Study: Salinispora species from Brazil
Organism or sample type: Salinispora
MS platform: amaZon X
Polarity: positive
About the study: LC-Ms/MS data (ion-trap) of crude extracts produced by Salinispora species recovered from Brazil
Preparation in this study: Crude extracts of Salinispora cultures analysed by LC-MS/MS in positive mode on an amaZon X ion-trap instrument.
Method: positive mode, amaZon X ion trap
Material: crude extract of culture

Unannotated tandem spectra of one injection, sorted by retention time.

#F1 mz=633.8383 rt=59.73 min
Ion m/z | 611.905 | 611.415 | 612.423 | 211.054 | 606.618 | 612.837 | 437.071 | 507.449 | 565.368 | 615.528 | 458.367 | 573.305 | 362.889 | 215.023 | 615.305 | 562.336 | 410.336 | 588.617
Intensity | 100 | 78 | 29 | 20 | 18 | 13 | 12 | 11 | 9 | 8 | 7 | 7 | 5 | 5 | 5 | 5 | 5 | 4

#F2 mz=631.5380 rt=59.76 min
Ion m/z | 611.449 | 531.805 | 609.435 | 628.149 | 447.090 | 320.867 | 271.086 | 598.274 | 501.336 | 463.304 | 571.431 | 447.296 | 559.398 | 287.084 | 627.336 | 614.398 | 628.648 | 530.777
Intensity | 100 | 94 | 69 | 64 | 55 | 42 | 29 | 27 | 26 | 25 | 23 | 18 | 13 | 10 | 9 | 8 | 8 | 7

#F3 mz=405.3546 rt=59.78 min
Ion m/z | 335.121 | 293.097 | 210.179 | 359.240 | 293.223 | 306.210 | 337.887 | 388.316 | 335.291 | 268.918 | 360.251 | 295.172 | 321.180 | 364.116 | 322.210 | 279.085 | 293.990 | 305.054
Intensity | 100 | 98 | 50 | 45 | 39 | 38 | 36 | 36 | 29 | 28 | 27 | 27 | 21 | 18 | 14 | 12 | 11 | 10

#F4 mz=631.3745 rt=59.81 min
Ion m/z | 627.992 | 322.212 | 628.458 | 608.742 | 609.093 | 545.368 | 394.773 | 430.273 | 364.148 | 342.213 | 367.211 | 581.368 | 505.404 | 388.148 | 562.493 | 505.146
Intensity | 100 | 84 | 70 | 62 | 46 | 45 | 42 | 41 | 36 | 33 | 22 | 14 | 13 | 11 | 8 | 7

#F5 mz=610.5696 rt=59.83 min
Ion m/z | 355.040 | 268.952 | 356.005 | 284.988 | 414.963 | 371.142 | 269.972 | 273.930 | 298.996 | 274.850
Intensity | 100 | 26 | 21 | 18 | 4 | 4 | 3 | 2 | 2 | 2

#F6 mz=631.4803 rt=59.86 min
Ion m/z | 505.399 | 611.377 | 554.836 | 257.179 | 628.149 | 316.180 | 380.180 | 494.179 | 240.992 | 435.117 | 437.273 | 495.461 | 419.305 | 613.274 | 503.427 | 598.360
Intensity | 100 | 91 | 85 | 82 | 74 | 69 | 52 | 52 | 42 | 41 | 36 | 34 | 26 | 19 | 6 | 5

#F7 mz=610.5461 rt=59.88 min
Ion m/z | 355.033 | 268.933 | 356.046 | 284.977 | 238.977 | 269.950 | 299.022 | 270.919 | 371.096 | 285.945
Intensity | 100 | 27 | 21 | 14 | 7 | 5 | 5 | 4 | 3 | 2

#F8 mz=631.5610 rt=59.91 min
Ion m/z | 628.369 | 611.478 | 603.430 | 547.308 | 419.055 | 331.148 | 524.149 | 552.368 | 505.430 | 241.086 | 291.241 | 333.117 | 505.173
Intensity | 100 | 98 | 78 | 61 | 58 | 46 | 38 | 30 | 28 | 21 | 13 | 12 | 4

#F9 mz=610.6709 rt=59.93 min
Ion m/z | 355.052 | 268.937 | 356.039 | 285.009 | 269.967 | 270.919 | 299.041 | 371.051 | 266.934
Intensity | 100 | 31 | 30 | 14 | 6 | 5 | 5 | 2 | 2

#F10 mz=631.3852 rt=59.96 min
Ion m/z | 592.368 | 553.087 | 415.358 | 604.371 | 611.431 | 629.472 | 627.055 | 479.712 | 492.054 | 496.309 | 517.242 | 412.961 | 339.211 | 331.147 | 586.021
Intensity | 100 | 87 | 86 | 85 | 72 | 65 | 59 | 49 | 41 | 37 | 35 | 25 | 21 | 17 | 8

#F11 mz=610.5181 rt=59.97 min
Ion m/z | 355.057 | 268.962 | 356.051 | 285.003 | 269.967 | 299.007 | 286.045 | 270.925 | 371.044 | 418.941
Intensity | 100 | 27 | 23 | 18 | 7 | 4 | 3 | 3 | 3 | 2

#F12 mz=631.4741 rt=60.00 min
Ion m/z | 611.383 | 628.443 | 608.805 | 629.457 | 211.055 | 562.086 | 346.148 | 448.368 | 375.241 | 472.371 | 628.114 | 345.148
Intensity | 100 | 99 | 96 | 64 | 43 | 40 | 34 | 27 | 20 | 18 | 18 | 16
